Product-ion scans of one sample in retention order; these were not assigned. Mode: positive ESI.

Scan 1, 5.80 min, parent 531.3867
n | Peak m/z | Height
1 | 531.386 | 100
2 | 371.137 | 4
3 | 281.133 | 3
4 | 271.120 | 4
5 | 269.132 | 2
6 | 255.121 | 4
7 | 251.129 | 3
8 | 237.110 | 3
9 | 211.096 | 3
10 | 209.077 | 3
11 | 204.142 | 3
12 | 197.080 | 5
13 | 183.060 | 4
14 | 181.082 | 5
15 | 137.057 | 3
16 | 123.079 | 3
17 | 123.042 | 10
18 | 113.060 | 3

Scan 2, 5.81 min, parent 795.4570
n | Peak m/z | Height
1 | 795.458 | 13
2 | 778.451 | 4
3 | 777.446 | 7
4 | 448.231 | 10
5 | 447.228 | 34
6 | 293.194 | 17
7 | 292.190 | 100
8 | 274.180 | 5
9 | 246.185 | 5

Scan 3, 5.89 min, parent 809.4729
n | Peak m/z | Height
1 | 809.468 | 12
2 | 792.456 | 3
3 | 791.469 | 6
4 | 476.304 | 7
5 | 474.280 | 3
6 | 462.247 | 6
7 | 461.245 | 18
8 | 459.227 | 9
9 | 355.280 | 4
10 | 307.209 | 19
11 | 306.207 | 100
12 | 292.192 | 3
13 | 255.121 | 3
14 | 209.081 | 3
15 | 179.068 | 2
16 | 137.056 | 4
17 | 123.080 | 3
18 | 123.039 | 5

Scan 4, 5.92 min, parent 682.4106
n | Peak m/z | Height
1 | 636.342 | 3
2 | 635.339 | 5
3 | 579.273 | 2
4 | 435.208 | 5
5 | 434.205 | 27
6 | 433.202 | 100
7 | 378.141 | 8
8 | 377.139 | 41
9 | 365.140 | 4
10 | 309.075 | 3
11 | 123.042 | 3

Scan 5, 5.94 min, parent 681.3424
n | Peak m/z | Height
1 | 635.338 | 5
2 | 579.270 | 3
3 | 435.207 | 5
4 | 434.205 | 29
5 | 433.201 | 100
6 | 407.240 | 6
7 | 378.142 | 13
8 | 377.138 | 49
9 | 365.137 | 4
10 | 321.080 | 2
11 | 309.073 | 3

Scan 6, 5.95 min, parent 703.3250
n | Peak m/z | Height
1 | 703.324 | 48
2 | 619.410 | 9
3 | 618.408 | 39
4 | 617.402 | 100
5 | 577.340 | 8
6 | 558.400 | 6
7 | 557.378 | 13
8 | 407.241 | 14
9 | 350.196 | 8
10 | 323.148 | 9
11 | 255.120 | 9
12 | 237.108 | 9
13 | 210.147 | 14
14 | 197.078 | 15
15 | 195.103 | 6
16 | 183.062 | 6
17 | 137.057 | 16
18 | 123.040 | 15

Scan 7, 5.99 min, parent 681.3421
n | Peak m/z | Height
1 | 635.340 | 5
2 | 555.365 | 16
3 | 455.314 | 10
4 | 435.207 | 5
5 | 434.204 | 27
6 | 433.201 | 100
7 | 378.142 | 15
8 | 377.137 | 55
9 | 365.139 | 4
10 | 328.212 | 18
11 | 321.077 | 3
12 | 229.163 | 4
13 | 228.159 | 36
14 | 211.153 | 5
15 | 210.149 | 64
16 | 200.164 | 12
17 | 123.041 | 4
18 | 100.112 | 7

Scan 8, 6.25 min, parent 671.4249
n | Peak m/z | Height
1 | 671.426 | 100
2 | 615.363 | 5
3 | 408.243 | 10
4 | 407.242 | 43
5 | 369.190 | 2
6 | 361.216 | 11
7 | 360.215 | 44
8 | 353.157 | 2
9 | 341.156 | 4
10 | 267.121 | 3
11 | 237.109 | 4
12 | 223.096 | 2
13 | 209.078 | 4
14 | 197.078 | 3
15 | 181.084 | 3
16 | 151.073 | 3
17 | 137.057 | 3
18 | 123.042 | 7

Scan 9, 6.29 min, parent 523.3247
n | Peak m/z | Height
1 | 523.325 | 100
2 | 521.310 | 29
3 | 467.265 | 7
4 | 465.244 | 4
5 | 279.122 | 2
6 | 267.121 | 2
7 | 265.101 | 2
8 | 237.112 | 3
9 | 235.134 | 2
10 | 225.076 | 3
11 | 209.079 | 2
12 | 205.086 | 2
13 | 197.078 | 2
14 | 193.082 | 3
15 | 181.084 | 2
16 | 179.070 | 2
17 | 163.074 | 2
18 | 123.042 | 4

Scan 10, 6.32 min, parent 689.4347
n | Peak m/z | Height
1 | 689.434 | 100
2 | 687.483 | 3
3 | 687.356 | 4
4 | 633.371 | 4
5 | 629.418 | 7
6 | 385.184 | 6
7 | 369.190 | 3
8 | 341.157 | 5
9 | 329.160 | 6
10 | 295.153 | 4
11 | 255.123 | 6
12 | 253.141 | 3
13 | 223.095 | 3
14 | 197.078 | 6
15 | 195.100 | 4
16 | 181.083 | 5
17 | 137.057 | 3
18 | 123.040 | 5

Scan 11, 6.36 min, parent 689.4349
n | Peak m/z | Height
1 | 689.436 | 100
2 | 385.184 | 46
3 | 381.176 | 33
4 | 353.170 | 30
5 | 329.157 | 66
6 | 327.141 | 33
7 | 313.164 | 28
8 | 295.155 | 28
9 | 283.113 | 30
10 | 255.121 | 41
11 | 237.111 | 52
12 | 223.093 | 43
13 | 197.078 | 52
14 | 195.099 | 32
15 | 181.084 | 56
16 | 137.057 | 59
17 | 123.079 | 28
18 | 123.041 | 86

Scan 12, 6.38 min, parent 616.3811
n | Peak m/z | Height
1 | 616.381 | 100
2 | 613.443 | 1
3 | 563.338 | 2
4 | 562.329 | 3
5 | 561.326 | 2
6 | 560.318 | 8
7 | 345.167 | 1
8 | 329.153 | 2
9 | 313.164 | 1
10 | 290.139 | 1
11 | 255.118 | 1
12 | 253.107 | 1
13 | 237.107 | 1
14 | 221.115 | 1
15 | 209.078 | 1
16 | 181.084 | 1
17 | 137.056 | 1
18 | 123.041 | 2

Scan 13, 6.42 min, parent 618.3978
n | Peak m/z | Height
1 | 618.397 | 100
2 | 616.383 | 43
3 | 615.457 | 6
4 | 563.336 | 6
5 | 562.334 | 7
6 | 560.322 | 4
7 | 540.005 | 13
8 | 369.188 | 4
9 | 341.154 | 4
10 | 329.160 | 8
11 | 313.161 | 5
12 | 237.107 | 4
13 | 223.093 | 4
14 | 209.079 | 4
15 | 197.079 | 4
16 | 179.105 | 4
17 | 137.055 | 6
18 | 123.041 | 7

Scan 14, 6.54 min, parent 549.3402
n | Peak m/z | Height
1 | 549.339 | 100
2 | 547.378 | 12
3 | 546.381 | 12
4 | 491.333 | 19
5 | 490.317 | 12
6 | 489.317 | 31
7 | 379.211 | 11
8 | 377.195 | 14
9 | 251.125 | 8
10 | 225.074 | 40
11 | 207.064 | 20
12 | 185.081 | 27
13 | 179.069 | 16
14 | 167.070 | 16
15 | 161.059 | 9
16 | 139.074 | 9
17 | 137.058 | 8
18 | 123.040 | 10

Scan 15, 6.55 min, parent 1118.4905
n | Peak m/z | Height
1 | 1115.596 | 7
2 | 766.317 | 18
3 | 765.315 | 44
4 | 750.327 | 18
5 | 749.322 | 31
6 | 748.306 | 34
7 | 747.309 | 100
8 | 696.281 | 8
9 | 695.267 | 11
10 | 573.293 | 7
11 | 533.259 | 8
12 | 443.215 | 6
13 | 409.214 | 7
14 | 297.128 | 7
15 | 283.119 | 6
16 | 253.107 | 11
17 | 181.082 | 13
18 | 123.041 | 25

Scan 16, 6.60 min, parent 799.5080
n | Peak m/z | Height
1 | 799.507 | 100
2 | 664.413 | 5
3 | 663.408 | 13
4 | 489.299 | 9
5 | 488.299 | 32
6 | 408.244 | 10
7 | 407.240 | 38
8 | 311.151 | 2
9 | 279.159 | 4
10 | 267.119 | 2
11 | 253.105 | 2
12 | 237.110 | 3
13 | 223.093 | 2
14 | 219.122 | 4
15 | 209.077 | 2
16 | 197.080 | 2
17 | 137.056 | 2
18 | 123.042 | 3

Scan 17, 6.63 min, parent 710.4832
n | Peak m/z | Height
1 | 450.213 | 16
2 | 404.207 | 30
3 | 394.150 | 33
4 | 386.194 | 42
5 | 377.144 | 18
6 | 376.139 | 100
7 | 358.201 | 21
8 | 358.129 | 28
9 | 348.144 | 65
10 | 332.149 | 19
11 | 331.137 | 17
12 | 330.134 | 85
13 | 314.139 | 21
14 | 312.124 | 27
15 | 304.155 | 17
16 | 302.139 | 58
17 | 286.145 | 42
18 | 284.127 | 69

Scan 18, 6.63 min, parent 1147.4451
n | Peak m/z | Height
1 | 795.275 | 46
2 | 794.272 | 100
3 | 778.270 | 20
4 | 777.265 | 37
5 | 776.263 | 81
6 | 758.254 | 13
7 | 733.464 | 25
8 | 732.468 | 62
9 | 730.455 | 13
10 | 724.237 | 17
11 | 425.099 | 14
12 | 424.098 | 28
13 | 423.088 | 29
14 | 422.083 | 13
15 | 406.082 | 20
16 | 405.075 | 21
17 | 389.078 | 19
18 | 336.170 | 15

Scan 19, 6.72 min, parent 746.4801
n | Peak m/z | Height
1 | 746.480 | 100
2 | 744.465 | 88
3 | 691.423 | 2
4 | 690.419 | 4
5 | 689.403 | 2
6 | 688.404 | 3
7 | 685.470 | 2
8 | 477.319 | 2
9 | 255.122 | 2
10 | 237.109 | 2
11 | 123.042 | 2

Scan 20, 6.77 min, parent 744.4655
n | Peak m/z | Height
1 | 744.465 | 100
2 | 686.476 | 7
3 | 685.475 | 15
4 | 684.445 | 12
5 | 663.490 | 6
6 | 491.346 | 5
7 | 377.325 | 8
8 | 369.192 | 5
9 | 336.181 | 8
10 | 318.170 | 7
11 | 311.148 | 5
12 | 255.118 | 8
13 | 209.078 | 5
14 | 197.078 | 6
15 | 195.099 | 5
16 | 181.082 | 6
17 | 137.058 | 6
18 | 123.041 | 8

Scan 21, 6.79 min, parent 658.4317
n | Peak m/z | Height
1 | 658.429 | 100
2 | 607.346 | 10
3 | 599.412 | 9
4 | 598.409 | 20
5 | 546.305 | 7
6 | 486.285 | 9
7 | 391.211 | 5
8 | 317.141 | 6
9 | 310.164 | 8
10 | 292.154 | 22
11 | 289.142 | 8
12 | 279.156 | 9
13 | 274.144 | 13
14 | 256.133 | 5
15 | 246.150 | 9
16 | 228.137 | 8
17 | 181.083 | 6
18 | 123.041 | 5

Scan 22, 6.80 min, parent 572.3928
n | Peak m/z | Height
1 | 572.393 | 100
2 | 513.376 | 5
3 | 512.372 | 18
4 | 461.271 | 5
5 | 460.267 | 19
6 | 401.250 | 4
7 | 400.246 | 14
8 | 348.143 | 4
9 | 317.172 | 3
10 | 288.120 | 4
11 | 267.142 | 3
12 | 266.139 | 18
13 | 249.132 | 3
14 | 248.128 | 20
15 | 230.115 | 3
16 | 220.133 | 5
17 | 202.122 | 9
18 | 175.111 | 3

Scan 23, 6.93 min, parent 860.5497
n | Peak m/z | Height
1 | 860.550 | 100
2 | 858.534 | 7
3 | 805.493 | 1
4 | 804.489 | 3

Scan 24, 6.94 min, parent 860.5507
n | Peak m/z | Height
1 | 860.551 | 100
2 | 858.536 | 11
3 | 805.492 | 1
4 | 804.484 | 3

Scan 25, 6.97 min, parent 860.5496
n | Peak m/z | Height
1 | 860.550 | 100
2 | 858.535 | 54
3 | 805.493 | 1
4 | 804.487 | 4
5 | 802.471 | 2
6 | 471.238 | 1

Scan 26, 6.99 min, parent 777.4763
n | Peak m/z | Height
1 | 777.477 | 100
2 | 775.516 | 21
3 | 774.513 | 33
4 | 724.427 | 2
5 | 723.428 | 6
6 | 721.412 | 5
7 | 715.497 | 2
8 | 714.498 | 6
9 | 334.169 | 3
10 | 329.151 | 2
11 | 295.117 | 7
12 | 288.160 | 2
13 | 277.106 | 4
14 | 255.121 | 4
15 | 197.082 | 2
16 | 181.085 | 3
17 | 137.056 | 2
18 | 123.042 | 3

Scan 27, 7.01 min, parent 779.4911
n | Peak m/z | Height
1 | 779.490 | 89
2 | 777.477 | 100
3 | 776.521 | 3
4 | 724.437 | 3
5 | 723.426 | 3
6 | 722.416 | 2
7 | 721.417 | 5
8 | 279.157 | 2
9 | 123.043 | 2

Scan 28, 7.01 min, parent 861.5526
n | Peak m/z | Height
1 | 861.554 | 100
2 | 859.543 | 12
3 | 858.533 | 15
4 | 804.483 | 4
5 | 527.296 | 10
6 | 489.232 | 4
7 | 471.234 | 12
8 | 415.177 | 16
9 | 295.151 | 5
10 | 267.117 | 4
11 | 255.121 | 4
12 | 253.105 | 6
13 | 209.078 | 8
14 | 197.079 | 6
15 | 195.100 | 5
16 | 181.082 | 5
17 | 137.057 | 5
18 | 123.042 | 6

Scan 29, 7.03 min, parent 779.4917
n | Peak m/z | Height
1 | 779.491 | 100
2 | 777.476 | 34
3 | 776.518 | 2
4 | 724.431 | 1
5 | 723.427 | 4
6 | 721.416 | 1
7 | 649.360 | 1
8 | 329.155 | 1
9 | 295.114 | 1
10 | 255.119 | 1
11 | 237.109 | 1
12 | 211.092 | 1
13 | 209.078 | 1
14 | 197.079 | 2
15 | 195.098 | 1
16 | 181.085 | 2
17 | 137.056 | 1
18 | 123.041 | 2

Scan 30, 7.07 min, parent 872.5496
n | Peak m/z | Height
1 | 872.550 | 100
2 | 816.489 | 3
3 | 813.539 | 4
4 | 812.528 | 4
5 | 605.400 | 2
6 | 417.208 | 2
7 | 415.195 | 8
8 | 413.220 | 2
9 | 413.176 | 6
10 | 411.199 | 3
11 | 411.160 | 2
12 | 390.188 | 3
13 | 295.154 | 2
14 | 255.121 | 3
15 | 223.095 | 2
16 | 209.078 | 4
17 | 137.056 | 4
18 | 123.040 | 3

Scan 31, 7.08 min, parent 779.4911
n | Peak m/z | Height
1 | 779.491 | 100
2 | 777.564 | 5
3 | 777.476 | 35
4 | 329.157 | 6
5 | 325.161 | 13
6 | 323.184 | 6
7 | 323.146 | 28
8 | 321.134 | 5
9 | 295.116 | 12
10 | 277.107 | 6
11 | 255.119 | 5
12 | 249.112 | 6
13 | 237.112 | 6
14 | 209.078 | 5
15 | 195.100 | 6
16 | 181.083 | 6
17 | 137.057 | 7
18 | 123.041 | 11

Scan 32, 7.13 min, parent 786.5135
n | Peak m/z | Height
1 | 786.513 | 100
2 | 735.429 | 7
3 | 728.514 | 3
4 | 727.498 | 9
5 | 726.490 | 11
6 | 674.387 | 4
7 | 364.178 | 5
8 | 347.167 | 3
9 | 346.166 | 17
10 | 329.155 | 3
11 | 328.155 | 3
12 | 318.170 | 6
13 | 300.159 | 5
14 | 255.122 | 4
15 | 209.079 | 3
16 | 197.078 | 3
17 | 195.098 | 4
18 | 123.041 | 5

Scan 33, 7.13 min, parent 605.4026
n | Peak m/z | Height
1 | 605.405 | 100
2 | 603.443 | 32
3 | 602.440 | 56
4 | 545.380 | 14
5 | 493.273 | 9
6 | 491.316 | 7
7 | 490.318 | 12
8 | 329.159 | 9
9 | 281.135 | 8
10 | 226.081 | 7
11 | 225.075 | 37
12 | 207.064 | 9
13 | 197.077 | 9
14 | 195.101 | 8
15 | 181.084 | 8
16 | 179.069 | 7
17 | 137.058 | 7
18 | 123.042 | 8

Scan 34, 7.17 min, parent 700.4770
n | Peak m/z | Height
1 | 700.477 | 100
2 | 641.457 | 7
3 | 640.457 | 14
4 | 588.354 | 6
5 | 528.332 | 7
6 | 329.158 | 3
7 | 321.158 | 5
8 | 320.150 | 17
9 | 302.140 | 4
10 | 292.156 | 3
11 | 274.144 | 5
12 | 256.132 | 3
13 | 255.120 | 3
14 | 209.079 | 3
15 | 195.099 | 3
16 | 193.084 | 3
17 | 137.056 | 4
18 | 123.041 | 5

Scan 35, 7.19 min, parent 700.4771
n | Peak m/z | Height
1 | 700.477 | 100
2 | 641.461 | 6
3 | 640.454 | 18
4 | 589.349 | 4
5 | 588.353 | 9
6 | 528.330 | 9
7 | 416.206 | 3
8 | 341.159 | 3
9 | 321.158 | 3
10 | 320.150 | 14
11 | 302.138 | 4
12 | 274.146 | 6
13 | 256.132 | 4
14 | 255.120 | 4
15 | 209.078 | 3
16 | 197.079 | 3
17 | 181.083 | 3
18 | 123.041 | 4

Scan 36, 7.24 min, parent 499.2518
n | Peak m/z | Height
1 | 499.253 | 29
2 | 295.154 | 32
3 | 277.139 | 29
4 | 267.119 | 30
5 | 255.120 | 50
6 | 237.110 | 68
7 | 235.132 | 38
8 | 223.093 | 49
9 | 209.080 | 53
10 | 195.101 | 42
11 | 181.084 | 100
12 | 179.105 | 30
13 | 179.067 | 32
14 | 177.089 | 31
15 | 165.051 | 28
16 | 137.058 | 38
17 | 123.041 | 92
18 | 121.061 | 34

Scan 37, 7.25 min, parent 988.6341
n | Peak m/z | Height
1 | 988.635 | 100
2 | 986.623 | 11
3 | 933.571 | 1
4 | 932.575 | 1
5 | 701.508 | 1
6 | 614.444 | 1
7 | 277.137 | 1
8 | 237.112 | 1
9 | 197.079 | 1
10 | 195.097 | 1
11 | 137.057 | 1
12 | 123.042 | 1

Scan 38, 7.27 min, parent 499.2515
n | Peak m/z | Height
1 | 369.192 | 28
2 | 309.133 | 28
3 | 295.148 | 31
4 | 267.121 | 30
5 | 255.122 | 56
6 | 253.107 | 36
7 | 251.125 | 33
8 | 237.108 | 61
9 | 235.131 | 32
10 | 223.094 | 35
11 | 209.080 | 45
12 | 195.099 | 60
13 | 181.083 | 54
14 | 179.106 | 30
15 | 179.068 | 32
16 | 137.057 | 56
17 | 123.042 | 100
18 | 121.062 | 32

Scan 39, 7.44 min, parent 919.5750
n | Peak m/z | Height
1 | 919.575 | 100
2 | 917.611 | 1
3 | 916.606 | 1
4 | 864.518 | 1
5 | 863.512 | 2
6 | 483.256 | 1
7 | 385.184 | 1
8 | 255.118 | 1
9 | 211.095 | 1
10 | 209.077 | 1
11 | 197.077 | 1
12 | 195.100 | 1
13 | 181.083 | 1
14 | 137.058 | 1
15 | 123.042 | 1

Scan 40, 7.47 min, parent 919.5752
n | Peak m/z | Height
1 | 919.575 | 100
2 | 917.612 | 2
3 | 916.611 | 2
4 | 915.601 | 1
5 | 864.513 | 1
6 | 863.515 | 2
7 | 789.436 | 1
8 | 311.145 | 1
9 | 279.153 | 1
10 | 253.103 | 1
11 | 239.087 | 1
12 | 211.095 | 1
13 | 181.082 | 1
14 | 123.041 | 1

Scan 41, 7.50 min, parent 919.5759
n | Peak m/z | Height
1 | 919.576 | 100
2 | 917.615 | 2
3 | 916.611 | 3
4 | 915.605 | 1
5 | 864.509 | 1
6 | 863.514 | 2
7 | 575.508 | 1
8 | 407.241 | 1
9 | 337.275 | 1
10 | 313.275 | 1
11 | 279.159 | 1
12 | 266.147 | 1
13 | 123.041 | 1

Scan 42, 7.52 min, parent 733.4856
n | Peak m/z | Height
1 | 733.488 | 100
2 | 731.525 | 9
3 | 730.521 | 13
4 | 674.470 | 6
5 | 673.463 | 14
6 | 621.361 | 5
7 | 561.340 | 5
8 | 353.160 | 5
9 | 297.097 | 12
10 | 279.087 | 14
11 | 261.075 | 4
12 | 255.120 | 6
13 | 239.091 | 3
14 | 209.078 | 3
15 | 207.099 | 5
16 | 197.075 | 5
17 | 137.056 | 5
18 | 123.040 | 4

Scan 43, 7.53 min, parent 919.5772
n | Peak m/z | Height
1 | 919.576 | 100
2 | 917.620 | 8
3 | 916.615 | 10
4 | 915.601 | 1
5 | 864.519 | 2
6 | 863.516 | 3
7 | 856.600 | 1
8 | 443.234 | 1
9 | 321.135 | 1
10 | 281.136 | 1
11 | 237.112 | 2
12 | 223.096 | 1
13 | 209.077 | 1
14 | 197.077 | 1
15 | 195.099 | 1
16 | 181.086 | 1
17 | 123.045 | 1
18 | 122.097 | 1

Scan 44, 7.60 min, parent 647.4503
n | Peak m/z | Height
1 | 647.451 | 100
2 | 645.538 | 3
3 | 537.339 | 3
4 | 536.328 | 6
5 | 535.326 | 20
6 | 423.198 | 4
7 | 387.197 | 3
8 | 341.161 | 4
9 | 329.158 | 7
10 | 313.161 | 3
11 | 255.121 | 6
12 | 237.108 | 3
13 | 211.094 | 3
14 | 197.077 | 5
15 | 195.099 | 3
16 | 193.082 | 4
17 | 137.056 | 4
18 | 123.042 | 8

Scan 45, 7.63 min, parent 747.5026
n | Peak m/z | Height
1 | 747.501 | 100
2 | 745.513 | 5
3 | 744.537 | 10
4 | 688.499 | 5
5 | 687.485 | 10
6 | 635.378 | 4
7 | 575.352 | 6
8 | 385.182 | 4
9 | 329.158 | 6
10 | 269.103 | 7
11 | 255.120 | 5
12 | 252.096 | 4
13 | 251.091 | 29
14 | 223.094 | 4
15 | 205.084 | 5
16 | 197.078 | 3
17 | 137.057 | 4
18 | 123.042 | 5

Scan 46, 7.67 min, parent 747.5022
n | Peak m/z | Height
1 | 747.501 | 100
2 | 745.539 | 16
3 | 744.538 | 24
4 | 688.485 | 7
5 | 687.480 | 13
6 | 684.518 | 5
7 | 575.357 | 4
8 | 385.184 | 4
9 | 369.190 | 4
10 | 270.105 | 4
11 | 269.103 | 25
12 | 255.120 | 6
13 | 251.090 | 21
14 | 233.080 | 6
15 | 223.096 | 5
16 | 205.084 | 4
17 | 181.083 | 4
18 | 137.057 | 5

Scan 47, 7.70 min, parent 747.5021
n | Peak m/z | Height
1 | 747.502 | 100
2 | 745.541 | 16
3 | 744.536 | 29
4 | 688.488 | 10
5 | 687.482 | 13
6 | 684.518 | 5
7 | 575.351 | 6
8 | 387.199 | 5
9 | 385.185 | 6
10 | 329.157 | 6
11 | 270.106 | 5
12 | 269.103 | 25
13 | 255.120 | 7
14 | 251.090 | 21
15 | 233.080 | 9
16 | 223.094 | 5
17 | 137.056 | 5
18 | 123.041 | 6

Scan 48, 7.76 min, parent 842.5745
n | Peak m/z | Height
1 | 842.575 | 100
2 | 783.574 | 7
3 | 782.555 | 10
4 | 730.451 | 3
5 | 459.218 | 3
6 | 364.173 | 4
7 | 347.167 | 3
8 | 346.163 | 11
9 | 329.157 | 3
10 | 295.152 | 4
11 | 253.141 | 3
12 | 239.090 | 3
13 | 209.079 | 4
14 | 197.079 | 3
15 | 195.098 | 3
16 | 181.083 | 4
17 | 137.058 | 4
18 | 123.040 | 6

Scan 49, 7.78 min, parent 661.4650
n | Peak m/z | Height
1 | 661.466 | 100
2 | 659.507 | 8
3 | 658.502 | 10
4 | 602.447 | 5
5 | 601.446 | 16
6 | 550.343 | 3
7 | 549.338 | 9
8 | 546.381 | 3
9 | 490.323 | 3
10 | 489.319 | 8
11 | 377.191 | 3
12 | 329.162 | 3
13 | 225.075 | 28
14 | 207.065 | 6
15 | 197.079 | 4
16 | 179.070 | 3
17 | 137.057 | 3
18 | 123.041 | 3

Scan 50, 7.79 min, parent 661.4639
n | Peak m/z | Height
1 | 661.464 | 100
2 | 659.506 | 7
3 | 658.503 | 14
4 | 602.444 | 7
5 | 601.444 | 18
6 | 550.340 | 3
7 | 549.338 | 10
8 | 546.377 | 3
9 | 490.319 | 3
10 | 489.318 | 10
11 | 377.193 | 4
12 | 329.157 | 3
13 | 243.087 | 3
14 | 226.079 | 3
15 | 225.076 | 34
16 | 207.065 | 5
17 | 197.078 | 4
18 | 161.058 | 3

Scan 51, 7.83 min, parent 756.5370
n | Peak m/z | Height
1 | 756.537 | 100
2 | 697.522 | 5
3 | 696.515 | 11
4 | 644.411 | 6
5 | 584.393 | 6
6 | 397.183 | 4
7 | 329.157 | 4
8 | 321.152 | 4
9 | 320.147 | 14
10 | 274.143 | 6
11 | 255.120 | 6
12 | 253.104 | 4
13 | 237.110 | 6
14 | 223.095 | 4
15 | 209.078 | 5
16 | 195.098 | 5
17 | 181.084 | 5
18 | 123.042 | 8

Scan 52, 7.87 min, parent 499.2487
n | Peak m/z | Height
1 | 497.268 | 24
2 | 369.187 | 24
3 | 309.163 | 30
4 | 295.149 | 28
5 | 267.121 | 27
6 | 255.118 | 35
7 | 253.104 | 42
8 | 251.126 | 25
9 | 237.109 | 39
10 | 223.093 | 52
11 | 209.079 | 51
12 | 195.096 | 45
13 | 193.082 | 40
14 | 181.083 | 74
15 | 179.106 | 25
16 | 179.066 | 28
17 | 137.056 | 27
18 | 123.040 | 100

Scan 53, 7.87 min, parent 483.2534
n | Peak m/z | Height
1 | 483.259 | 49
2 | 295.152 | 58
3 | 277.141 | 55
4 | 255.120 | 55
5 | 253.101 | 62
6 | 251.128 | 52
7 | 237.108 | 76
8 | 235.128 | 53
9 | 223.094 | 63
10 | 221.113 | 56
11 | 209.078 | 91
12 | 195.097 | 96
13 | 193.082 | 54
14 | 181.081 | 87
15 | 137.055 | 74
16 | 123.041 | 100
17 | 122.095 | 80
18 | 121.061 | 44

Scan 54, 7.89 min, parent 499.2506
n | Peak m/z | Height
1 | 497.260 | 30
2 | 369.190 | 33
3 | 295.152 | 25
4 | 267.118 | 26
5 | 251.126 | 50
6 | 239.125 | 28
7 | 237.110 | 49
8 | 235.130 | 31
9 | 223.093 | 42
10 | 221.113 | 28
11 | 209.076 | 39
12 | 195.099 | 49
13 | 181.085 | 62
14 | 179.103 | 28
15 | 179.069 | 34
16 | 137.057 | 45
17 | 123.041 | 100
18 | 121.059 | 26

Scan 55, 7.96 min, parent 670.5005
n | Peak m/z | Height
1 | 670.504 | 100
2 | 558.371 | 29
3 | 367.175 | 16
4 | 365.193 | 14
5 | 341.159 | 21
6 | 313.159 | 16
7 | 311.149 | 20
8 | 295.152 | 23
9 | 255.120 | 27
10 | 237.106 | 19
11 | 223.093 | 22
12 | 209.076 | 15
13 | 197.077 | 26
14 | 195.100 | 21
15 | 181.082 | 18
16 | 137.057 | 27
17 | 123.042 | 30
18 | 122.098 | 16

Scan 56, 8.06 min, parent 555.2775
n | Peak m/z | Height
1 | 553.299 | 24
2 | 313.165 | 28
3 | 311.147 | 23
4 | 295.152 | 29
5 | 255.118 | 23
6 | 253.103 | 29
7 | 251.127 | 22
8 | 237.110 | 43
9 | 209.079 | 26
10 | 197.080 | 22
11 | 195.099 | 46
12 | 193.084 | 33
13 | 181.082 | 70
14 | 179.069 | 24
15 | 177.089 | 25
16 | 164.080 | 27
17 | 137.056 | 37
18 | 123.041 | 100

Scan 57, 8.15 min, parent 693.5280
n | Peak m/z | Height
1 | 693.527 | 100
2 | 691.545 | 7
3 | 387.199 | 4
4 | 385.187 | 6
5 | 381.185 | 4
6 | 330.163 | 4
7 | 329.161 | 9
8 | 309.168 | 5
9 | 283.116 | 5
10 | 271.114 | 4
11 | 255.123 | 7
12 | 237.109 | 9
13 | 235.127 | 4
14 | 197.077 | 8
15 | 193.084 | 6
16 | 181.083 | 7
17 | 137.058 | 3
18 | 123.041 | 10

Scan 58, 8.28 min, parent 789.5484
n | Peak m/z | Height
1 | 789.546 | 100
2 | 787.591 | 10
3 | 786.584 | 9
4 | 730.532 | 5
5 | 729.536 | 10
6 | 617.398 | 6
7 | 369.192 | 6
8 | 297.098 | 11
9 | 279.090 | 9
10 | 255.118 | 11
11 | 237.109 | 7
12 | 211.090 | 6
13 | 209.076 | 6
14 | 207.099 | 8
15 | 197.078 | 7
16 | 195.096 | 8
17 | 181.084 | 7
18 | 123.040 | 9

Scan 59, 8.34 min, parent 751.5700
n | Peak m/z | Height
1 | 751.570 | 100
2 | 469.316 | 3
3 | 443.230 | 3
4 | 425.213 | 4
5 | 381.188 | 4
6 | 341.158 | 3
7 | 337.160 | 3
8 | 329.158 | 4
9 | 295.150 | 5
10 | 279.123 | 3
11 | 255.118 | 6
12 | 237.109 | 5
13 | 223.094 | 4
14 | 209.079 | 5
15 | 197.076 | 3
16 | 181.081 | 3
17 | 137.056 | 3
18 | 123.040 | 7

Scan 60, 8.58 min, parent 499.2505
n | Peak m/z | Height
1 | 309.168 | 32
2 | 295.152 | 50
3 | 267.119 | 45
4 | 255.119 | 48
5 | 251.123 | 46
6 | 239.126 | 30
7 | 237.111 | 36
8 | 235.127 | 52
9 | 223.092 | 30
10 | 211.093 | 28
11 | 209.077 | 54
12 | 197.079 | 31
13 | 195.096 | 42
14 | 193.084 | 36
15 | 181.083 | 64
16 | 179.065 | 33
17 | 137.057 | 58
18 | 123.040 | 100

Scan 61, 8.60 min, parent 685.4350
n | Peak m/z | Height
1 | 685.435 | 100

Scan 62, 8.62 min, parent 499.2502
n | Peak m/z | Height
1 | 499.253 | 43
2 | 337.125 | 36
3 | 295.154 | 45
4 | 255.122 | 61
5 | 253.103 | 48
6 | 251.164 | 38
7 | 237.109 | 100
8 | 235.129 | 35
9 | 223.092 | 34
10 | 209.078 | 67
11 | 197.078 | 62
12 | 195.098 | 59
13 | 193.084 | 39
14 | 181.084 | 53
15 | 177.089 | 44
16 | 163.073 | 44
17 | 137.056 | 60
18 | 123.039 | 70

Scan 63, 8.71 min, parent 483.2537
n | Peak m/z | Height
1 | 481.249 | 21
2 | 351.176 | 27
3 | 295.153 | 22
4 | 267.117 | 28
5 | 255.120 | 26
6 | 251.122 | 23
7 | 237.108 | 61
8 | 223.095 | 27
9 | 209.076 | 31
10 | 195.100 | 40
11 | 193.085 | 23
12 | 181.082 | 42
13 | 179.066 | 36
14 | 165.051 | 33
15 | 137.056 | 24
16 | 123.040 | 100
17 | 122.095 | 34
18 | 121.063 | 27

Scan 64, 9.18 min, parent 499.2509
n | Peak m/z | Height
1 | 497.274 | 25
2 | 311.148 | 24
3 | 255.119 | 49
4 | 253.104 | 46
5 | 251.123 | 27
6 | 237.110 | 53
7 | 221.114 | 25
8 | 209.081 | 32
9 | 197.079 | 37
10 | 195.098 | 58
11 | 193.082 | 28
12 | 181.084 | 89
13 | 179.069 | 27
14 | 177.088 | 29
15 | 158.963 | 39
16 | 137.057 | 47
17 | 123.042 | 100
18 | 121.061 | 29

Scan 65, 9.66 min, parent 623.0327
n | Peak m/z | Height
1 | 623.031 | 100
2 | 558.019 | 36
3 | 541.013 | 10
4 | 540.007 | 80
5 | 477.987 | 37
6 | 475.996 | 16
7 | 457.984 | 6
8 | 455.990 | 21
9 | 415.974 | 18
10 | 413.980 | 11
11 | 393.969 | 20
12 | 353.951 | 6
13 | 351.961 | 8
14 | 331.954 | 8
15 | 329.958 | 5
16 | 291.932 | 4
17 | 289.948 | 10
18 | 274.935 | 4

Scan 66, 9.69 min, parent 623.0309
n | Peak m/z | Height
1 | 623.032 | 100
2 | 558.015 | 18
3 | 541.006 | 15
4 | 540.006 | 78
5 | 478.993 | 5
6 | 477.994 | 19
7 | 475.992 | 11
8 | 457.977 | 4
9 | 455.986 | 17
10 | 415.972 | 14
11 | 413.976 | 12
12 | 393.971 | 11
13 | 373.961 | 4
14 | 351.957 | 6
15 | 333.949 | 4
16 | 290.924 | 4
17 | 289.943 | 9
18 | 269.932 | 4

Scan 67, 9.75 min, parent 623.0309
n | Peak m/z | Height
1 | 623.032 | 100
2 | 559.021 | 4
3 | 558.016 | 27
4 | 541.010 | 12
5 | 540.006 | 80
6 | 478.984 | 4
7 | 477.987 | 26
8 | 475.992 | 14
9 | 457.989 | 5
10 | 455.986 | 11
11 | 415.976 | 15
12 | 413.973 | 10
13 | 393.971 | 15
14 | 351.965 | 4
15 | 331.951 | 9
16 | 289.943 | 6
17 | 247.938 | 4
18 | 125.991 | 6

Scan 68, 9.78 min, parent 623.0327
n | Peak m/z | Height
1 | 623.033 | 100
2 | 558.014 | 35
3 | 541.008 | 6
4 | 540.006 | 87
5 | 477.990 | 34
6 | 475.994 | 21
7 | 457.984 | 6
8 | 455.986 | 14
9 | 415.972 | 9
10 | 413.977 | 11
11 | 393.968 | 15
12 | 351.957 | 6
13 | 333.951 | 4
14 | 331.949 | 6
15 | 311.954 | 5
16 | 290.925 | 4
17 | 289.942 | 7
18 | 287.950 | 5

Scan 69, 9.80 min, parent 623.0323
n | Peak m/z | Height
1 | 623.032 | 100
2 | 559.020 | 11
3 | 558.020 | 28
4 | 541.008 | 8
5 | 540.006 | 83
6 | 477.990 | 31
7 | 475.997 | 19
8 | 457.979 | 6
9 | 455.989 | 16
10 | 415.975 | 9
11 | 413.979 | 13
12 | 411.983 | 5
13 | 393.973 | 15
14 | 373.961 | 5
15 | 353.955 | 6
16 | 351.962 | 5
17 | 333.951 | 5
18 | 331.951 | 9

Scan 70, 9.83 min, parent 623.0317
n | Peak m/z | Height
1 | 623.033 | 100
2 | 559.023 | 4
3 | 558.013 | 17
4 | 541.002 | 7
5 | 540.007 | 77
6 | 478.980 | 6
7 | 477.990 | 31
8 | 475.994 | 18
9 | 457.984 | 5
10 | 455.987 | 15
11 | 415.971 | 11
12 | 413.979 | 13
13 | 395.972 | 6
14 | 393.971 | 22
15 | 353.956 | 7
16 | 351.960 | 9
17 | 331.954 | 10
18 | 289.944 | 8

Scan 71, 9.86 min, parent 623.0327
n | Peak m/z | Height
1 | 623.031 | 100
2 | 558.013 | 32
3 | 541.008 | 11
4 | 540.005 | 79
5 | 496.011 | 4
6 | 477.990 | 38
7 | 475.991 | 14
8 | 455.990 | 22
9 | 415.970 | 11
10 | 413.976 | 16
11 | 394.970 | 5
12 | 393.969 | 21
13 | 353.955 | 5
14 | 351.957 | 5
15 | 331.951 | 7
16 | 292.924 | 4
17 | 289.944 | 6
18 | 287.947 | 4

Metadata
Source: Aspergillus fimeti
MS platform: impact HD
Preparation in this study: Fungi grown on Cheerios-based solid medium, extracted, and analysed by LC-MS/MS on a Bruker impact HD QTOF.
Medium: Cheerios-based medium
Material: fungal culture extract
Study: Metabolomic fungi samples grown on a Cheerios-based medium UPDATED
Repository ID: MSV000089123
